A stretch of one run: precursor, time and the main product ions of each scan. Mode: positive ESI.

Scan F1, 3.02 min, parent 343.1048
79.103=31% / 133.093=30% / 137.058=100% / 164.075=29% / 165.131=24% / 181.046=27% / 182.054=26% / 184.085=23% / 193.876=25% / 221.119=40% / 263.141=23% / 267.008=29% / 295.142=24% / 299.086=24% / 309.192=26% / 314.116=23% / 327.089=23% / 327.158=24%

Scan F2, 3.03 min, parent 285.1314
95.047=12% / 98.971=8% / 127.076=13% / 139.041=14% / 155.083=11% / 166.073=11% / 187.113=13% / 207.101=14% / 209.117=6% / 222.073=9% / 243.142=10% / 245.093=9% / 251.124=11% / 267.163=11% / 269.192=11% / 276.125=12% / 283.144=11% / 285.129=100%

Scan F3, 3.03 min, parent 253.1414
117.069=14% / 136.031=10% / 171.114=10% / 175.144=7% / 189.068=8% / 189.114=12% / 190.064=9% / 193.149=8% / 207.101=21% / 209.114=3% / 216.106=7% / 218.138=14% / 235.070=9% / 237.227=6% / 244.123=12% / 253.143=100%

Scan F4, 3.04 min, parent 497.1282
86.097=17% / 97.062=14% / 107.051=19% / 109.030=16% / 128.077=17% / 151.047=18% / 155.071=14% / 175.050=16% / 181.049=100% / 182.051=38% / 199.061=51% / 208.106=15% / 209.123=14% / 252.095=21% / 267.156=50% / 299.169=14% / 343.105=25% / 402.238=18%

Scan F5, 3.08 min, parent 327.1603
117.086=22% / 118.063=23% / 123.112=24% / 137.059=100% / 149.060=25% / 153.092=23% / 163.076=22% / 165.101=25% / 167.109=21% / 171.119=22% / 179.110=21% / 185.044=26% / 199.067=21% / 235.168=21% / 249.083=21% / 273.137=21% / 278.055=24% / 291.119=21%

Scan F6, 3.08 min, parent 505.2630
119.086=21% / 145.054=25% / 149.135=28% / 153.067=21% / 175.152=21% / 193.156=37% / 194.053=26% / 209.155=36% / 211.169=100% / 212.174=20% / 225.030=23% / 230.147=20% / 267.155=43% / 272.166=21% / 277.048=22% / 280.213=20% / 351.186=22% / 373.224=78%

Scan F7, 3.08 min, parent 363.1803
133.063=33% / 135.084=29% / 137.061=100% / 145.092=30% / 163.117=31% / 207.012=34% / 209.960=34% / 222.129=29% / 245.137=33% / 275.107=32% / 295.127=34% / 311.696=32% / 321.173=40% / 327.111=37% / 327.162=30% / 355.108=42% / 361.164=32% / 361.222=34%

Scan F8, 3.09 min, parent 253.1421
80.947=16% / 123.081=21% / 134.086=12% / 143.090=20% / 174.133=19% / 175.094=17% / 191.033=16% / 193.088=15% / 195.093=11% / 201.128=12% / 207.101=12% / 219.217=19% / 223.105=17% / 235.131=17% / 235.211=12% / 237.144=13% / 242.836=11% / 253.139=100%

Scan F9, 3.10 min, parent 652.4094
181.098=21% / 209.151=22% / 285.130=50% / 309.166=33% / 353.189=23% / 358.213=23% / 367.210=21% / 371.205=50% / 371.242=26% / 373.210=26% / 374.221=23% / 390.146=22% / 393.190=100% / 393.270=23% / 394.185=29% / 410.219=23% / 443.209=22% / 602.704=26%

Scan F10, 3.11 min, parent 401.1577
112.113=50% / 140.070=71% / 149.099=59% / 155.078=78% / 163.038=56% / 167.068=100% / 189.068=51% / 190.061=62% / 211.097=51% / 216.840=58% / 272.153=55% / 284.130=51% / 285.120=57% / 315.078=50% / 330.107=52% / 349.203=51% / 377.141=58% / 401.153=88%

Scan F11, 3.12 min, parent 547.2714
181.051=52% / 221.132=35% / 233.078=40% / 265.146=56% / 285.130=100% / 286.134=48% / 307.147=36% / 327.676=35% / 363.394=38% / 367.697=40% / 389.161=36% / 396.232=35% / 401.162=43% / 425.125=41% / 510.340=34% / 537.664=44% / 539.593=43% / 547.272=50%

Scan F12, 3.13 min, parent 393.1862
103.057=46% / 123.043=55% / 129.101=68% / 155.106=51% / 159.092=51% / 168.074=50% / 177.110=48% / 188.058=53% / 189.114=44% / 199.053=56% / 209.163=45% / 223.132=54% / 244.067=62% / 264.132=46% / 322.186=57% / 351.197=57% / 354.083=51% / 393.188=100%

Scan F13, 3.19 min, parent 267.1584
125.063=26% / 139.078=26% / 143.081=21% / 151.113=20% / 168.131=21% / 169.122=22% / 191.126=20% / 209.116=29% / 211.088=21% / 218.112=21% / 220.825=27% / 231.119=25% / 240.105=26% / 242.892=20% / 250.063=25% / 257.139=22% / 263.083=23% / 267.157=100%

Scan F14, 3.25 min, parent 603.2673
155.081=48% / 176.093=50% / 184.074=46% / 196.069=48% / 197.075=53% / 255.125=47% / 256.155=45% / 259.167=54% / 265.137=73% / 302.227=52% / 307.151=100% / 325.678=49% / 342.191=47% / 389.075=52% / 400.223=52% / 560.319=46% / 597.566=51% / 598.281=53%

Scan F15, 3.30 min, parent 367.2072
145.975=35% / 151.043=33% / 161.097=23% / 200.098=35% / 217.051=23% / 221.120=24% / 233.082=37% / 266.145=31% / 267.154=25% / 283.066=24% / 288.179=23% / 303.150=23% / 331.219=25% / 333.203=26% / 349.197=45% / 351.234=28% / 365.240=23% / 367.208=100%

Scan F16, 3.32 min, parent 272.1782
85.064=60% / 123.046=80% / 125.090=65% / 157.138=68% / 170.104=66% / 179.073=67% / 183.024=84% / 189.081=68% / 191.112=65% / 202.088=73% / 211.098=64% / 213.147=58% / 218.089=78% / 223.120=100% / 225.135=82% / 235.171=62% / 253.141=65% / 272.176=74%

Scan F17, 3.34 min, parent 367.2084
107.087=20% / 165.096=22% / 166.103=21% / 193.085=19% / 211.120=27% / 213.129=22% / 234.127=21% / 258.080=22% / 275.171=21% / 309.168=19% / 331.194=20% / 335.182=20% / 345.953=19% / 353.073=18% / 354.225=18% / 365.162=19% / 365.195=69% / 367.210=100%

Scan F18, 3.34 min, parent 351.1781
97.990=41% / 110.064=41% / 133.105=31% / 143.073=35% / 151.077=50% / 151.111=46% / 153.094=46% / 157.105=33% / 165.090=34% / 211.074=32% / 234.154=35% / 237.113=43% / 252.158=35% / 292.794=35% / 306.071=45% / 333.201=40% / 344.154=58% / 351.177=100%

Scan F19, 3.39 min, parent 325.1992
127.069=54% / 167.143=46% / 181.047=62% / 207.135=43% / 220.045=47% / 230.074=54% / 239.080=48% / 251.174=57% / 253.138=44% / 277.061=41% / 284.291=40% / 289.145=45% / 289.191=55% / 293.189=40% / 309.221=70% / 309.258=50% / 323.179=44% / 325.201=100%

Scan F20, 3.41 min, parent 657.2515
143.111=43% / 152.043=35% / 181.051=100% / 181.075=33% / 199.060=52% / 207.067=38% / 263.080=34% / 279.143=32% / 325.190=36% / 351.708=34% / 352.226=34% / 369.219=41% / 387.254=34% / 404.066=34% / 611.560=35% / 617.128=36% / 649.109=36% / 655.664=33%

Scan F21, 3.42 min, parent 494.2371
120.080=40% / 127.076=51% / 143.088=38% / 175.073=42% / 181.050=41% / 185.080=55% / 189.101=37% / 218.039=38% / 219.091=39% / 282.143=40% / 295.089=46% / 297.149=100% / 298.153=75% / 308.155=40% / 313.092=51% / 335.156=39% / 375.121=37% / 477.223=49%

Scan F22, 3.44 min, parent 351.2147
129.020=22% / 135.073=25% / 143.109=21% / 163.147=25% / 191.167=19% / 197.053=34% / 199.045=20% / 233.112=19% / 235.090=30% / 245.149=28% / 263.128=24% / 275.198=22% / 307.095=21% / 320.180=22% / 321.113=28% / 334.171=19% / 349.195=34% / 351.214=100%

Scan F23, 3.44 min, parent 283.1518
96.050=30% / 121.104=30% / 139.052=31% / 157.085=30% / 163.109=34% / 166.165=42% / 171.098=27% / 173.127=34% / 183.102=39% / 203.107=28% / 225.060=32% / 240.080=38% / 241.246=27% / 249.152=69% / 254.087=41% / 265.146=80% / 272.129=34% / 283.149=100%

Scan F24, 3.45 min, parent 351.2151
161.044=21% / 163.076=18% / 165.101=17% / 167.063=17% / 175.068=21% / 175.197=18% / 200.911=16% / 204.137=19% / 216.079=19% / 235.100=22% / 260.166=21% / 265.257=22% / 290.333=19% / 309.171=19% / 333.203=26% / 337.205=16% / 349.204=47% / 351.212=100%

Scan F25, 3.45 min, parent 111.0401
94.061=85% / 99.012=100% / 99.080=22% / 111.042=67%

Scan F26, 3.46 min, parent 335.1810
110.074=22% / 137.058=21% / 150.061=21% / 151.096=27% / 176.125=21% / 207.067=22% / 223.072=19% / 241.162=20% / 248.156=23% / 257.190=24% / 275.135=20% / 277.021=23% / 277.124=27% / 285.056=19% / 292.060=18% / 305.036=21% / 305.210=21% / 335.183=100%

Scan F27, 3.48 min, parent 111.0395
87.002=13% / 88.021=100% / 96.011=70%

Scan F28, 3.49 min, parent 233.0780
99.046=20% / 139.074=15% / 147.080=19% / 159.112=9% / 165.101=24% / 174.049=5% / 179.068=16% / 191.071=16% / 193.019=15% / 197.113=24% / 198.045=19% / 207.050=14% / 214.941=8% / 215.107=11% / 215.135=23% / 217.080=12% / 217.113=32% / 233.078=100%

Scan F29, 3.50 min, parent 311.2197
93.071=94% / 99.048=90% / 101.058=58% / 108.091=66% / 109.086=82% / 121.103=81% / 133.098=84% / 147.082=61% / 148.079=90% / 151.077=65% / 153.094=100% / 159.007=60% / 159.112=66% / 173.091=69% / 237.089=62% / 240.090=56% / 257.158=81% / 295.143=70%

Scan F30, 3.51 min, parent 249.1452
117.039=33% / 131.051=21% / 145.106=16% / 163.107=5% / 165.126=35% / 175.108=23% / 185.128=32% / 189.046=25% / 195.115=18% / 207.130=33% / 214.152=21% / 220.092=21% / 227.081=41% / 231.140=25% / 234.842=9% / 249.146=100%

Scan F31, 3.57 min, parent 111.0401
77.944=27% / 78.992=57% / 87.005=89% / 88.023=73% / 96.011=73% / 97.027=100% / 98.114=6% / 103.022=6% / 105.013=66% / 109.036=25%

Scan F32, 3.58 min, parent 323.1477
127.069=23% / 153.126=29% / 174.078=23% / 175.110=23% / 183.137=22% / 193.116=26% / 195.107=28% / 201.800=20% / 246.221=33% / 250.079=26% / 257.078=26% / 265.144=28% / 274.911=19% / 276.191=26% / 280.160=21% / 307.191=24% / 321.120=25% / 323.145=100%

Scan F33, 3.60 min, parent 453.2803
147.077=24% / 183.102=23% / 184.074=22% / 200.134=23% / 209.080=22% / 245.081=20% / 278.094=26% / 317.136=22% / 317.182=23% / 339.150=22% / 347.141=23% / 351.223=25% / 355.142=20% / 380.105=26% / 407.097=22% / 418.259=28% / 451.257=77% / 453.276=100%

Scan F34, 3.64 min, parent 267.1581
95.084=49% / 99.044=51% / 123.043=36% / 123.116=53% / 127.074=100% / 133.093=49% / 147.120=48% / 159.122=47% / 171.111=39% / 181.082=50% / 185.125=48% / 188.115=40% / 191.104=67% / 193.113=49% / 207.138=49% / 221.102=46% / 223.142=44% / 249.187=56%

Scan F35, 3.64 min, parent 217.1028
134.104=33% / 145.979=20% / 152.078=26% / 167.037=46% / 173.080=29% / 178.072=8% / 181.130=36% / 183.098=25% / 194.938=17% / 195.032=22% / 214.001=22% / 217.104=100%

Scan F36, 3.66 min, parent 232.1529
93.069=52% / 95.091=43% / 107.091=43% / 123.076=57% / 137.086=63% / 151.074=94% / 151.095=42% / 152.048=44% / 161.024=53% / 169.087=54% / 191.085=56% / 197.119=100% / 198.122=71% / 211.062=37% / 214.141=37% / 214.181=95% / 215.131=58% / 217.136=46%

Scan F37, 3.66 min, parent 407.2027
101.060=55% / 111.080=43% / 123.043=41% / 130.094=40% / 133.100=39% / 165.106=53% / 193.099=43% / 218.153=40% / 226.120=45% / 232.908=40% / 234.096=40% / 246.071=45% / 253.119=42% / 257.104=41% / 296.141=49% / 363.102=40% / 372.270=50% / 407.205=100%

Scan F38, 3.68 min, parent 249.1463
78.988=15% / 99.078=22% / 115.084=19% / 136.010=19% / 149.099=29% / 155.106=19% / 157.098=16% / 161.095=14% / 161.132=17% / 163.109=22% / 171.103=23% / 189.106=16% / 213.109=28% / 214.103=30% / 223.114=23% / 229.086=27% / 231.092=27% / 249.148=100%

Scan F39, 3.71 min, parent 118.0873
105.501=7% / 118.086=100%

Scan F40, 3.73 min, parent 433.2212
107.047=48% / 129.101=18% / 131.051=17% / 141.092=18% / 173.091=25% / 183.113=18% / 187.076=27% / 187.113=32% / 206.101=17% / 307.169=100% / 308.172=36% / 319.151=18% / 349.177=18% / 361.176=46% / 362.180=17% / 379.240=18% / 380.193=19% / 415.231=17%

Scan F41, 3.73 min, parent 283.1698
88.049=22% / 95.086=22% / 107.048=100% / 131.085=23% / 147.079=25% / 162.075=27% / 175.092=23% / 189.128=52% / 207.130=21% / 212.077=19% / 225.108=19% / 235.018=22% / 243.068=20% / 250.151=29% / 263.124=28% / 266.112=23% / 266.164=20% / 283.173=52%

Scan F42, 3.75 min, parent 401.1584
161.092=40% / 163.109=38% / 167.070=100% / 202.060=38% / 203.129=34% / 204.048=34% / 211.053=38% / 217.194=36% / 300.787=34% / 311.188=49% / 315.093=34% / 328.097=34% / 330.094=43% / 341.133=33% / 382.943=37% / 383.153=98% / 383.433=42% / 399.198=53%

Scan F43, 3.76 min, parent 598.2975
102.072=10% / 125.060=11% / 167.068=11% / 169.073=10% / 181.055=10% / 181.087=11% / 184.073=100% / 185.073=21% / 227.126=9% / 243.179=11% / 313.070=12% / 323.150=11% / 383.170=11% / 387.171=12% / 389.157=9% / 445.124=9% / 459.080=10% / 598.300=43%

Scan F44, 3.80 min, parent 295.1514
87.042=53% / 107.046=40% / 109.063=47% / 133.068=100% / 155.106=38% / 175.097=39% / 189.128=34% / 207.095=42% / 209.111=33% / 254.192=50% / 254.975=50% / 256.199=49% / 259.144=41% / 277.206=33% / 282.090=44% / 293.141=34% / 293.175=65% / 295.155=84%

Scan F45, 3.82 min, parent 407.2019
76.075=43% / 93.065=40% / 99.042=32% / 151.077=36% / 179.102=36% / 184.136=35% / 203.093=37% / 204.088=34% / 207.064=37% / 226.078=35% / 227.123=48% / 238.054=35% / 277.061=38% / 294.149=36% / 296.181=38% / 354.213=44% / 373.260=34% / 407.204=100%

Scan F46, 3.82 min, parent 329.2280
99.044=77% / 123.116=50% / 125.094=51% / 139.073=58% / 143.111=53% / 149.060=100% / 151.079=48% / 165.077=50% / 209.117=50% / 211.079=71% / 213.112=46% / 233.052=47% / 249.166=50% / 267.164=61% / 275.212=45% / 293.137=46% / 295.187=71% / 327.122=46%

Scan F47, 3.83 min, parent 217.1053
99.080=45% / 111.088=49% / 124.006=16% / 127.112=38% / 152.085=58% / 154.992=55% / 173.080=31% / 181.012=37% / 182.897=26% / 193.879=17% / 201.151=31% / 205.106=67% / 217.103=100%

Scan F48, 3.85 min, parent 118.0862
100.024=16% / 118.086=100%

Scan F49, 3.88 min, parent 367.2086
98.107=40% / 109.067=32% / 119.086=34% / 133.068=38% / 133.102=35% / 139.106=38% / 159.881=31% / 167.074=32% / 178.916=38% / 179.109=30% / 181.178=32% / 185.133=32% / 195.100=41% / 245.084=32% / 293.209=30% / 350.255=37% / 365.136=55% / 367.208=100%

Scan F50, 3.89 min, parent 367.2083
85.066=43% / 95.051=35% / 99.046=63% / 120.970=35% / 127.114=34% / 151.126=43% / 165.083=31% / 175.110=31% / 182.049=32% / 183.102=33% / 244.107=32% / 257.072=37% / 267.158=49% / 303.088=39% / 350.214=32% / 360.157=41% / 365.186=100% / 367.211=87%

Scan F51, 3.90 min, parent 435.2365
95.053=31% / 99.080=32% / 161.094=35% / 167.069=32% / 167.086=31% / 173.015=34% / 205.041=41% / 225.111=33% / 235.121=37% / 260.112=36% / 261.161=35% / 290.824=38% / 307.147=35% / 335.218=35% / 359.215=30% / 399.198=54% / 419.251=31% / 435.233=100%

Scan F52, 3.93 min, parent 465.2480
84.118=35% / 114.090=34% / 123.083=34% / 162.105=38% / 171.108=39% / 179.105=34% / 191.107=43% / 225.117=33% / 245.140=37% / 253.150=38% / 293.185=32% / 326.058=39% / 411.200=34% / 427.206=38% / 429.204=34% / 449.248=38% / 463.274=35% / 465.246=100%

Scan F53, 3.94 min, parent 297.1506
99.084=34% / 111.046=29% / 118.080=26% / 125.089=25% / 149.136=30% / 150.130=26% / 181.082=27% / 198.067=35% / 223.068=30% / 223.153=30% / 236.077=28% / 237.087=27% / 257.244=40% / 276.089=28% / 279.138=75% / 287.131=30% / 295.142=30% / 297.151=100%

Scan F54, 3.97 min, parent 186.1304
83.084=82% / 84.959=39% / 93.071=66% / 97.064=60% / 99.066=66% / 115.075=71% / 127.094=55% / 141.123=95% / 145.958=69% / 151.106=69% / 163.115=100% / 164.119=31% / 169.089=51% / 169.122=57% / 171.101=70% / 181.129=75% / 182.124=65% / 186.129=66%

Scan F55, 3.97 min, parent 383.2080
123.042=57% / 161.094=46% / 163.112=51% / 169.107=54% / 186.046=61% / 193.121=44% / 209.155=44% / 212.100=46% / 225.111=64% / 269.160=54% / 284.918=46% / 293.178=50% / 323.215=44% / 337.205=50% / 340.212=53% / 347.203=44% / 351.227=70% / 383.209=100%

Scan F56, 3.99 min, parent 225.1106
81.013=33% / 99.044=24% / 125.094=35% / 132.880=25% / 139.071=42% / 139.982=30% / 145.061=19% / 151.111=38% / 167.108=35% / 192.089=48% / 199.196=50% / 201.044=40% / 207.098=26% / 210.090=14% / 225.108=100%

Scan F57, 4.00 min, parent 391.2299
125.096=43% / 129.094=40% / 136.068=35% / 137.097=64% / 144.107=40% / 157.083=43% / 167.115=47% / 203.126=91% / 215.061=41% / 217.145=58% / 218.142=37% / 227.131=36% / 228.143=43% / 231.127=40% / 245.139=40% / 373.224=100% / 375.227=43% / 389.190=63%

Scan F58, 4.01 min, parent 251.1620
93.063=36% / 97.097=15% / 125.105=55% / 135.082=40% / 149.126=36% / 175.108=45% / 191.033=36% / 192.087=39% / 205.138=55% / 207.150=45% / 211.140=40% / 215.145=41% / 232.102=31% / 232.927=26% / 233.151=44% / 237.178=44% / 251.162=100%

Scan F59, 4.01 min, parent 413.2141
125.100=43% / 143.106=43% / 155.036=20% / 175.097=23% / 183.107=23% / 184.104=23% / 192.117=20% / 193.082=23% / 205.083=22% / 254.116=20% / 280.087=22% / 291.177=20% / 295.153=23% / 325.137=20% / 365.249=21% / 378.239=23% / 395.230=22% / 413.215=100%

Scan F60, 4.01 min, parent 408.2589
107.083=47% / 113.975=53% / 137.058=46% / 149.024=51% / 157.093=51% / 173.057=46% / 203.129=46% / 207.136=45% / 209.155=50% / 213.051=46% / 217.146=50% / 218.106=52% / 218.147=51% / 227.130=48% / 231.144=43% / 253.157=44% / 373.220=100% / 374.220=54%

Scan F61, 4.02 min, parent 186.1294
75.023=23% / 99.062=85% / 107.052=55% / 107.087=20% / 127.089=42% / 141.088=58% / 145.104=39% / 151.148=49% / 162.007=47% / 162.098=43% / 163.114=41% / 164.115=40% / 167.114=48% / 169.084=30% / 169.156=32% / 181.128=50% / 182.785=14% / 186.129=100%

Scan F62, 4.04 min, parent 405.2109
83.086=45% / 107.089=37% / 123.079=36% / 166.055=35% / 175.097=41% / 199.098=34% / 232.087=35% / 245.141=70% / 247.089=33% / 249.112=50% / 278.141=51% / 317.185=44% / 369.227=34% / 373.219=100% / 387.203=45% / 392.191=39% / 403.164=42% / 403.192=36%

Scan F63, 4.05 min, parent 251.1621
101.056=20% / 109.098=24% / 121.102=29% / 123.079=16% / 133.061=18% / 145.102=20% / 146.104=16% / 157.100=18% / 166.085=20% / 193.046=12% / 194.949=11% / 207.133=16% / 216.960=24% / 227.057=8% / 233.154=24% / 235.128=18% / 251.159=100%

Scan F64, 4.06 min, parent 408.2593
85.067=60% / 125.095=48% / 156.112=54% / 175.102=53% / 188.099=57% / 195.137=53% / 197.128=50% / 227.127=100% / 241.138=53% / 245.141=84% / 249.190=56% / 278.224=49% / 304.189=48% / 351.182=70% / 373.224=92% / 374.231=80% / 375.256=52% / 393.262=48%

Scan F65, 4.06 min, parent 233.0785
107.907=5% / 115.049=40% / 125.060=44% / 136.932=39% / 139.034=48% / 155.036=39% / 169.089=44% / 173.075=52% / 174.091=49% / 179.105=46% / 181.125=37% / 190.967=39% / 193.082=40% / 195.974=48% / 197.128=38% / 217.133=57% / 233.079=100%

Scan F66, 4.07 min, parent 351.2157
84.959=41% / 125.096=41% / 189.125=33% / 189.169=34% / 190.097=41% / 201.092=49% / 239.123=33% / 239.975=35% / 261.888=47% / 291.160=43% / 305.196=46% / 324.123=35% / 331.190=43% / 332.186=51% / 335.212=38% / 335.242=35% / 349.209=74% / 351.221=100%

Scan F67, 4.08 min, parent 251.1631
101.058=21% / 107.083=26% / 137.144=31% / 140.114=22% / 147.122=24% / 149.029=20% / 151.072=23% / 151.110=28% / 157.018=11% / 157.100=21% / 169.122=19% / 191.049=14% / 215.147=14% / 233.011=21% / 251.160=100%

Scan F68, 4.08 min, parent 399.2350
125.063=23% / 149.101=29% / 167.109=19% / 183.098=24% / 199.061=23% / 207.112=28% / 217.141=22% / 225.164=23% / 268.173=23% / 311.128=20% / 311.202=21% / 331.715=21% / 341.140=26% / 349.221=22% / 361.195=19% / 397.151=22% / 397.212=27% / 399.237=100%

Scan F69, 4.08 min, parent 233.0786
119.084=21% / 155.068=24% / 169.086=16% / 177.825=15% / 185.967=16% / 197.117=21% / 215.069=14% / 217.107=24% / 233.082=100%

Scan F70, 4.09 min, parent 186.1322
95.045=35% / 114.958=27% / 122.103=34% / 123.116=49% / 125.060=38% / 126.953=25% / 141.052=36% / 142.992=26% / 145.104=48% / 157.103=40% / 163.115=100% / 169.086=38% / 174.075=43% / 181.122=40% / 186.131=76%

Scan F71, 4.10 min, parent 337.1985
96.991=12% / 123.114=11% / 126.136=9% / 133.020=10% / 133.095=10% / 139.074=12% / 169.951=10% / 208.833=10% / 219.141=11% / 235.174=9% / 260.150=12% / 302.165=13% / 303.161=11% / 319.182=11% / 321.166=9% / 335.189=20% / 335.201=16% / 337.200=100%

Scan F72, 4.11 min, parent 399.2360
92.111=26% / 95.053=20% / 99.052=24% / 127.114=71% / 149.080=29% / 150.067=29% / 155.064=23% / 173.002=20% / 214.141=22% / 223.090=22% / 227.126=20% / 240.126=20% / 267.096=34% / 365.253=26% / 366.238=24% / 381.233=22% / 397.234=20% / 399.237=100%

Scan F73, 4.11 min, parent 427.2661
89.046=46% / 135.082=49% / 145.047=42% / 167.073=44% / 208.147=37% / 223.078=41% / 227.129=37% / 231.176=36% / 241.073=46% / 325.065=36% / 357.203=37% / 365.170=41% / 372.212=43% / 381.136=36% / 391.244=44% / 393.207=38% / 409.181=46% / 427.271=100%

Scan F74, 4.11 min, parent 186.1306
77.004=34% / 107.054=21% / 145.104=41% / 149.099=25% / 151.109=31% / 151.145=30% / 162.007=33% / 163.115=100% / 163.138=24% / 164.116=22% / 167.109=31% / 167.143=23% / 168.929=20% / 169.166=24% / 181.125=23% / 186.132=63%

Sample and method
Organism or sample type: Homo sapiens
Instrument: maXis
Method: C18 reverse phase, ESI positive, maXis
Extract: ethanol-water (1:1)
Clinical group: psoriasis
Material: skin swab
Data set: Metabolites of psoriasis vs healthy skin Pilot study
